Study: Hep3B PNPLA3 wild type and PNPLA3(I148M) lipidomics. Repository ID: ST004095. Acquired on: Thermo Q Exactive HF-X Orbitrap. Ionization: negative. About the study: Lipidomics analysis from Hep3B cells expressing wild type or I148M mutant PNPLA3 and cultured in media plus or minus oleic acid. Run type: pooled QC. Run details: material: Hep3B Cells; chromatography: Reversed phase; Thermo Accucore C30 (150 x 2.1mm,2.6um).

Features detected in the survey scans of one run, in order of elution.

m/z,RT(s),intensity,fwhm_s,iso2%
223.028,778,2.4e5,6,-
862.560,778,2.1e5,5,-
1485.070,778,1.9e5,9,-
793.628,779,2.6e5,11,-
1044.857,779,1.8e5,10,-
710.650,779,1.6e5,6,-
854.641,780,2.1e5,12,-
731.622,780,1.9e5,15,-
1559.086,781,1.9e5,6,-
829.536,781,1.7e5,7,-
303.233,782,2.4e5,6,-
302.833,782,1.9e5,8,-
701.584,783,2.1e5,10,-
964.487,783,1.6e5,9,-
850.501,784,3.5e5,10,-
709.647,784,3.5e5,28,-
915.596,784,3.2e5,9,-
801.564,784,2.4e5,8,-
664.515,784,2.2e5,10,-
1579.150,784,2.0e5,16,-
1075.886,784,1.6e5,6,-
1562.107,785,1.9e5,11,-
481.332,785,1.9e5,17,-
727.646,785,1.2e5,4,-
719.533,786,1.5e5,5,-
439.416,786,2.2e5,68,-
784.512,786,1.9e5,6,-
922.580,786,1.6e5,11,-
1582.093,786,8.8e4,4,-
826.561,787,3.6e5,13,-
649.514,787,2.3e5,38,-
214.135,787,1.6e5,147,-
878.590,787,1.6e5,7,-
928.530,787,9.7e4,4,-
1580.152,787,9.3e4,4,-
474.286,787,7.9e4,4,-
523.510,787,6.5e4,55,-
777.611,788,3.0e5,11,-
843.541,788,1.1e5,10,-
1327.811,788,1.0e5,14,-
811.270,788,6.6e4,8,-
757.647,788,6.2e4,15,-
786.529,789,8.4e4,26,-
838.598,789,8.2e4,11,-
578.516,789,6.7e4,5,-
846.548,789,6.6e4,26,-
1564.152,789,6.5e4,8,-
583.531,789,5.6e4,15,-
440.419,790,7.3e4,55,-
397.369,790,6.1e4,47,-
816.570,791,2.3e5,31,-
704.523,791,1.4e5,11,-
830.685,791,1.4e5,17,-
1616.182,791,1.1e5,17,-
934.535,791,1.1e5,15,-
827.629,791,5.6e4,9,-
1018.839,791,5.4e4,7,-
232.931,791,5.0e4,16,-
220.877,791,5.0e4,18,-
960.550,792,1.3e5,22,-
1590.167,792,1.2e5,12,-
940.550,792,1.1e5,32,-
483.442,792,9.8e4,31,-
847.584,792,7.6e4,12,-
837.611,792,6.9e4,18,-
879.596,792,6.0e4,8,-
789.592,792,5.4e4,3,-
1141.843,792,5.2e4,9,-
966.566,793,2.1e5,23,-
830.500,793,1.3e5,17,-
280.983,793,6.4e4,69,-
207.648,793,5.1e4,16,-
227.092,793,4.9e4,19,-
207.653,793,4.5e4,14,-
760.515,794,1.2e5,36,-
271.228,794,5.2e4,18,-
1570.106,794,4.9e4,9,-
1530.139,794,1.1e5,6,-
857.533,794,9.7e4,16,-
751.546,794,8.5e4,9,-
1597.120,794,7.9e4,10,-
715.613,794,7.2e4,45,-
820.566,794,5.9e4,17,-
248.953,794,5.0e4,8,-
863.566,795,3.0e5,7,-
872.498,795,2.3e5,10,18
834.602,795,1.1e5,16,-
742.180,795,1.0e5,5,-
763.605,795,9.5e4,13,-
1532.085,795,8.4e4,5,-
866.582,795,7.9e4,9,-
830.166,795,6.9e4,6,-
944.573,795,6.5e4,17,-
1008.473,795,6.0e4,10,-
216.879,795,5.4e4,22,-
839.607,795,5.2e4,17,-
764.524,795,4.9e4,21,-
426.404,795,4.6e4,9,-
1517.130,795,3.9e4,5,-
1379.841,796,2.1e5,6,35
1486.084,796,1.5e5,6,-
826.501,796,1.2e5,10,-
742.154,796,8.9e4,6,-
748.469,796,8.6e4,9,-
736.680,796,7.3e4,10,-
1618.191,796,6.1e4,14,-
850.560,796,5.8e4,10,-
830.133,796,5.5e4,10,-
737.672,796,5.0e4,10,-
1192.757,797,2.3e5,7,-
750.544,797,1.7e5,9,-
1502.116,797,1.3e5,13,47
940.487,797,1.2e5,8,-
967.569,797,1.1e5,26,-
742.914,797,1.0e5,9,-
821.566,797,7.5e4,18,-
1014.489,797,6.5e4,7,-
924.510,797,5.7e4,10,-
302.831,797,4.2e4,13,-
853.644,798,1.9e5,16,-
1480.889,798,1.8e5,6,42
946.502,798,1.2e5,12,-
1030.876,798,5.1e4,12,-
219.878,798,4.2e4,30,-
901.586,799,5.9e4,9,-
840.574,800,1.5e5,16,-
839.563,800,1.3e5,12,-
914.552,800,6.7e4,14,-
737.582,800,6.2e4,17,-
801.574,801,3.6e5,9,-
915.599,801,2.2e5,6,-
1097.861,801,1.1e5,20,-
800.561,801,8.8e4,9,-
650.517,801,8.3e4,22,-
748.617,801,5.3e4,7,-
825.635,801,4.9e4,18,-
315.254,801,4.3e4,29,-
842.591,801,1.1e5,19,-
1034.554,801,8.8e4,26,-
690.530,801,5.6e4,6,-
957.569,802,2.2e5,6,25
777.638,802,1.6e5,11,-
843.594,802,1.2e5,26,-
811.580,802,9.0e4,18,-
1025.557,802,7.3e4,4,-
622.541,802,6.5e4,6,-
803.628,802,4.9e4,18,-
841.626,802,4.6e4,18,-
1029.540,802,4.1e4,16,-
645.449,802,4.0e4,15,-
1346.799,802,4.0e4,5,-
862.598,803,1.4e5,16,-
829.589,803,1.0e5,11,-
860.592,803,5.5e4,11,-
686.574,803,4.6e4,5,-
329.233,803,4.5e4,52,-
727.601,803,4.2e4,33,-
791.560,804,1.1e5,12,-
878.589,804,7.3e4,25,-
873.670,804,6.6e4,14,-
761.517,804,4.9e4,20,-
844.535,804,4.3e4,9,-
877.582,805,7.4e4,15,-
629.443,805,4.6e4,17,-
1345.796,805,4.1e4,7,-
842.532,806,1.1e5,7,-
1150.747,807,3.3e5,8,23
863.602,807,8.5e4,14,-
869.609,807,4.5e4,19,-
1353.825,808,2.2e5,6,35
697.470,808,5.2e4,5,-
629.482,808,4.4e4,5,-
848.543,810,6.2e4,10,-
1166.746,810,4.4e4,7,-
1030.705,811,1.7e5,7,29
704.524,812,1.8e5,8,-
904.620,812,1.2e5,8,106
861.566,812,5.6e4,5,-
655.496,813,6.7e4,11,-
723.488,813,6.4e4,11,-
674.513,814,7.7e4,9,-
1192.716,814,5.3e4,6,-
954.568,815,1.0e5,24,-
1066.673,816,1.2e5,8,-
1251.794,816,8.4e4,6,31
915.598,817,3.1e5,6,22
862.558,817,1.2e5,13,-
980.584,817,4.0e4,14,-
892.532,818,4.0e4,16,-
462.323,818,3.8e4,22,-
841.647,818,2.0e5,19,-
824.542,818,1.7e5,14,-
874.609,818,1.2e5,7,-
610.541,818,8.6e4,6,-
941.612,818,7.5e4,5,-
948.550,818,6.3e4,22,-
645.150,818,4.1e4,24,-
886.581,819,3.5e5,23,-
798.527,819,3.0e5,10,12
904.531,819,2.6e5,9,19
